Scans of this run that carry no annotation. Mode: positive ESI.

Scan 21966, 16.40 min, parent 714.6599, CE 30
**dominant (>50%)** 113.0597
**intermediate (10-50%)** 389.0862	173.0812	144.0204

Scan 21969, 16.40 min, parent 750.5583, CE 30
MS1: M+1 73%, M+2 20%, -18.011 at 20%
**dominant (>50%)** 88.1119
**intermediate (10-50%)** 184.0737
**minor (<10%)** 313.8860	105.8475

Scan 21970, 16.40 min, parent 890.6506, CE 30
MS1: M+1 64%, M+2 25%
**dominant (>50%)** 184.0744	135.1169	121.1014	95.0856
**intermediate (10-50%)** 748.9830	714.3651	537.2156	351.1636	310.3468	241.2834	123.1170	109.1013

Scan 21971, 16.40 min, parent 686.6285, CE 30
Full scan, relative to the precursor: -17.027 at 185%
**dominant (>50%)** 434.3389	401.2877	278.9063

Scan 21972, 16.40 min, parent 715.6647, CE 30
**dominant (>50%)** 325.2750	113.0596
**intermediate (10-50%)** 415.1154	271.2247	133.0864	123.0279

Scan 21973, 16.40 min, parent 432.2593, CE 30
**dominant (>50%)** 202.9700	88.1117
**intermediate (10-50%)** 296.2554

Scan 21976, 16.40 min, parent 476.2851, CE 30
**dominant (>50%)** 419.7112	351.3375	322.9578	212.2094	170.8699	123.9633	52.9264

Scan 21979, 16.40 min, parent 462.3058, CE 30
**dominant (>50%)** 88.1121	72.0982
**intermediate (10-50%)** 300.7882	102.1279

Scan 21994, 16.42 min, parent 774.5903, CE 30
**dominant (>50%)** 184.0733

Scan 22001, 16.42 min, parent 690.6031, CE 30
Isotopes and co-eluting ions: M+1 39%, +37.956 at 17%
**dominant (>50%)** 614.3994	541.1368	333.1929	248.0662	129.0148

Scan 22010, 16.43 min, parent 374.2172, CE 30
**dominant (>50%)** 88.1119
**intermediate (10-50%)** 350.7612	230.7386	100.9321

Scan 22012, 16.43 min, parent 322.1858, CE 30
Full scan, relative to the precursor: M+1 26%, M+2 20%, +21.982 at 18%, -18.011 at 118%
**dominant (>50%)** 293.7083	268.9036	268.1990	262.1208

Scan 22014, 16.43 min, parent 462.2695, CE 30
**dominant (>50%)** 101.0599	88.1118	59.0602
**intermediate (10-50%)** 307.9181	262.9341	117.9994	76.0498

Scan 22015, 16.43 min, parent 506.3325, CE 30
**dominant (>50%)** 151.8559	88.1121	59.0605
**intermediate (10-50%)** 417.3301

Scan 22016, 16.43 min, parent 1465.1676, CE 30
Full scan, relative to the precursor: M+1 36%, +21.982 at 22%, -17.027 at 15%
**dominant (>50%)** 605.5707	604.5747	578.5607
**intermediate (10-50%)** 1461.5332	1333.2675	787.8978	579.5665	577.5593	184.0719

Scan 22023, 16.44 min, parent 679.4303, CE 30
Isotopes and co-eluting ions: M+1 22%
**dominant (>50%)** 511.2436
**intermediate (10-50%)** 589.8918	455.1825	444.7073	193.1005

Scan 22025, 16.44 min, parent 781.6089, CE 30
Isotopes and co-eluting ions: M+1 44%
**dominant (>50%)** 118.1224
**intermediate (10-50%)** 588.6990	493.6892	252.6299	232.4144	113.2051

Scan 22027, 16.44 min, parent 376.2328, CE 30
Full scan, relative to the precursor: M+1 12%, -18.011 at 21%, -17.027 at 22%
**dominant (>50%)** 318.1819	106.0099	97.0647	88.1119

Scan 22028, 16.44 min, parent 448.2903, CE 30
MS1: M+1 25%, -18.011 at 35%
**dominant (>50%)** 88.1117
**intermediate (10-50%)** 216.6979	161.4515	114.4350	107.6855	97.0645	59.0602	51.1506

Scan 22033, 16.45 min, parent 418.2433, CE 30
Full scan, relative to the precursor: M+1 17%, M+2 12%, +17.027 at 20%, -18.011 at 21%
**dominant (>50%)** 88.1120
**intermediate (10-50%)** 352.0817	348.0443	252.6372	108.3161	96.6015	72.5986

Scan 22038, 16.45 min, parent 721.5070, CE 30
**dominant (>50%)** 580.5609	579.5586	85.1012
**intermediate (10-50%)** 721.5126	656.2315	578.5623	484.2590	294.2817	194.1260	86.1042

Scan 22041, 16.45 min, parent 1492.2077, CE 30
**dominant (>50%)** 184.0728
**minor (<10%)** 672.9172	374.7900	172.1728

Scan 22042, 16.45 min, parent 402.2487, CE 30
**dominant (>50%)** 169.8804	102.1270	88.1120
**intermediate (10-50%)** 85.1029

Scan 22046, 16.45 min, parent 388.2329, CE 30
**dominant (>50%)** 88.1118
**intermediate (10-50%)** 117.8073	117.6618	96.3967	73.3569

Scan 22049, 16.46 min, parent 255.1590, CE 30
**dominant (>50%)** 191.8058	173.9279	115.9839	111.0442	68.0072	53.0051

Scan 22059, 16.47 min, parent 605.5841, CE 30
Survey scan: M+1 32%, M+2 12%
**dominant (>50%)** 570.5449	515.7885	496.7834	364.4340	193.1536	133.8679	71.0851

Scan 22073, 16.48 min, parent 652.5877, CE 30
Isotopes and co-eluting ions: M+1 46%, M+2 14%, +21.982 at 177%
**dominant (>50%)** 305.6561	233.6649	202.2897	186.2564	99.3175	92.3956	88.1122	86.3249	71.7408

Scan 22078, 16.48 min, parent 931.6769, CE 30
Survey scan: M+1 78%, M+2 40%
**dominant (>50%)** 898.2486	850.5812	823.2365	774.7625	756.3517	698.3388	683.3167	655.2893	629.6694	517.7061	449.3533	319.8647	310.3257	302.2794	263.8286	258.9141	258.8540	139.9965

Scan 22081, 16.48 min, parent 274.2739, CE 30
**dominant (>50%)** 274.2737
**intermediate (10-50%)** 239.1292	167.7421	80.3394	60.7622

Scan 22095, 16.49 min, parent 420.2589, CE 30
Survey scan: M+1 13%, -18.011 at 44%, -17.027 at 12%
**dominant (>50%)** 295.6646	135.2377	102.2792	76.8845	72.8874	71.0175	61.3357

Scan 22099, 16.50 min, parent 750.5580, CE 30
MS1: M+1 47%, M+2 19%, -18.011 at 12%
**dominant (>50%)** 88.1119
**minor (<10%)** 636.7505	346.1021	92.8605

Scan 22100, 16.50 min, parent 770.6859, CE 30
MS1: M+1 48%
**dominant (>50%)** 88.1119
**intermediate (10-50%)** 250.2527
**minor (<10%)** 268.2637

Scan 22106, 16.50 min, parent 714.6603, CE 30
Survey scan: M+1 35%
**dominant (>50%)** 139.7460	136.8219	80.5676

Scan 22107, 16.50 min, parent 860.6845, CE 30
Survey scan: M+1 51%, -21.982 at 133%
**dominant (>50%)** 184.0736
**intermediate (10-50%)** 617.8927	106.3079	95.2302

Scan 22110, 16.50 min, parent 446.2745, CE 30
**dominant (>50%)** 88.1119
**intermediate (10-50%)** 169.0873	102.1275	74.0964	68.0308

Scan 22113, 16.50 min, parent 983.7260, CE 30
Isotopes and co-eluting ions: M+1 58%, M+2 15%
**dominant (>50%)** 666.6348
**intermediate (10-50%)** 684.6511	603.7582	300.0835	282.0728	268.2632	221.8723	203.1918	198.0526	156.0421

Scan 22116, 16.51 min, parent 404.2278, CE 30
**dominant (>50%)** 88.1119
**intermediate (10-50%)** 300.6581	294.4516	201.5459	97.9143

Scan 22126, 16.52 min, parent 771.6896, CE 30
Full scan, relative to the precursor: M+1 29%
**dominant (>50%)** 88.1119
**intermediate (10-50%)** 251.2569	250.2526
**minor (<10%)** 631.5695	591.5905	184.0739	89.1152

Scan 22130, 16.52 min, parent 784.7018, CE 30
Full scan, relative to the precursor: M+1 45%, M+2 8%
**dominant (>50%)** 102.1274
**minor (<10%)** 184.0742

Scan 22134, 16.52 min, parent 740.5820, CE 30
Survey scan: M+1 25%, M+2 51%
**dominant (>50%)** 697.5065	577.5577	421.3325	164.0082	159.1025	152.1113	131.0853	81.0695
**intermediate (10-50%)** 258.7958	147.1380

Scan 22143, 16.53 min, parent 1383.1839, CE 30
**dominant (>50%)** 173.0815
**intermediate (10-50%)** 555.7684	459.6574	149.1353

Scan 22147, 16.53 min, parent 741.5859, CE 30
**dominant (>50%)** 363.3040	274.4503	237.6151	101.4671

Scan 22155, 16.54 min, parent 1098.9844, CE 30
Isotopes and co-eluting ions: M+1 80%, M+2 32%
**dominant (>50%)** 173.0806
**minor (<10%)** 625.8804	185.0280	184.0733	155.1308

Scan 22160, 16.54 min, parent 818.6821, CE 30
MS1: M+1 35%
**dominant (>50%)** 184.0732
**intermediate (10-50%)** 185.0767

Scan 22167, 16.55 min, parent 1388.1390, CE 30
**dominant (>50%)** 705.5632
**intermediate (10-50%)** 402.6057

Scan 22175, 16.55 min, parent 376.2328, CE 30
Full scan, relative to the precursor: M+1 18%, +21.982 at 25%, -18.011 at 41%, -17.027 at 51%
**dominant (>50%)** 220.9711	131.8241	99.0438	97.0645	90.0946	66.0047

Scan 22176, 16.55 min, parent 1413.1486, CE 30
**dominant (>50%)** 339.2896
**intermediate (10-50%)** 392.2922
**minor (<10%)** 1395.4308	803.1465	589.5518	308.2935	307.3012	294.3159	188.0879	184.0742

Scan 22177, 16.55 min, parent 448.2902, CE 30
**dominant (>50%)** 110.3151	95.3493	88.1119	84.5491
**intermediate (10-50%)** 65.2136

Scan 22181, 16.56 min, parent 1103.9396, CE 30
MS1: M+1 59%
**dominant (>50%)** 563.4654
**minor (<10%)** 310.7859	228.3803	223.0434	169.5824	168.4715

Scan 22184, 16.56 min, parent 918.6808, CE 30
**dominant (>50%)** 778.8466	258.0718

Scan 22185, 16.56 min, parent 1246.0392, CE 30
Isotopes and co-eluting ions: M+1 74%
**dominant (>50%)** 778.7451	706.5686	505.4807	202.0797	154.9402

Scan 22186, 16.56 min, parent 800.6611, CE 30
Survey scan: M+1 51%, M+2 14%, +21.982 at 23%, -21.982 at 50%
**dominant (>50%)** 184.0730
**intermediate (10-50%)** 250.2527
**minor (<10%)** 659.5867	620.5975	602.5908	268.2638	238.2529	118.1222	86.0965

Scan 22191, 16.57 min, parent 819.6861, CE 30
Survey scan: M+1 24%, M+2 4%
**dominant (>50%)** 184.0732
**intermediate (10-50%)** 185.0767
**minor (<10%)** 186.0774	86.0963

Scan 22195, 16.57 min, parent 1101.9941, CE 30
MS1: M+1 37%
**dominant (>50%)** 204.0417	194.6445	166.3239	159.0813

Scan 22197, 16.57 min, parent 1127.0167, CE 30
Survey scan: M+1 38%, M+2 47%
**dominant (>50%)** 217.6043	142.0444

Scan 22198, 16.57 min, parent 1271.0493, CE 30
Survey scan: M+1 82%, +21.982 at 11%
**dominant (>50%)** 447.6225	428.6049	339.2899	271.2163	133.3854

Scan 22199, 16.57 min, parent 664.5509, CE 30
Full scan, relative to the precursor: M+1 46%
**dominant (>50%)** 552.3313	496.2700	495.2672
**intermediate (10-50%)** 608.3985	587.5057	551.3232	440.2074	439.2024	379.2846	367.2838	95.0848
**minor (<10%)** 123.1173

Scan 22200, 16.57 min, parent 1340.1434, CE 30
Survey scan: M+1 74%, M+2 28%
**dominant (>50%)** 339.2891
**intermediate (10-50%)** 392.2899
**minor (<10%)** 1091.6597	589.5574	307.2970	294.3156	274.9302	266.1700	265.2541	189.2238	155.0114

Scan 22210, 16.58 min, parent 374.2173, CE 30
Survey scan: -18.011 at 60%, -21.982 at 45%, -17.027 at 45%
**dominant (>50%)** 329.1214	240.6577	134.8091	77.6897	71.2161

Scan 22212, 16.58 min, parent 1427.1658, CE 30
**dominant (>50%)** 1102.6212	616.1778	279.0664	184.0739

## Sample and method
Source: Caenorhabditis elegans
Instrument: Thermo Orbitrap ID-X Tribrid
Material: whole worms (day 1 adults)
Method: positive mode lipidomics, C18
Time: day 1 adult
Genotype: wild type
Medium: NGM plates with OP50, 51 mM NaCl
This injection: sample source: C.Elegans tissue
Dataset: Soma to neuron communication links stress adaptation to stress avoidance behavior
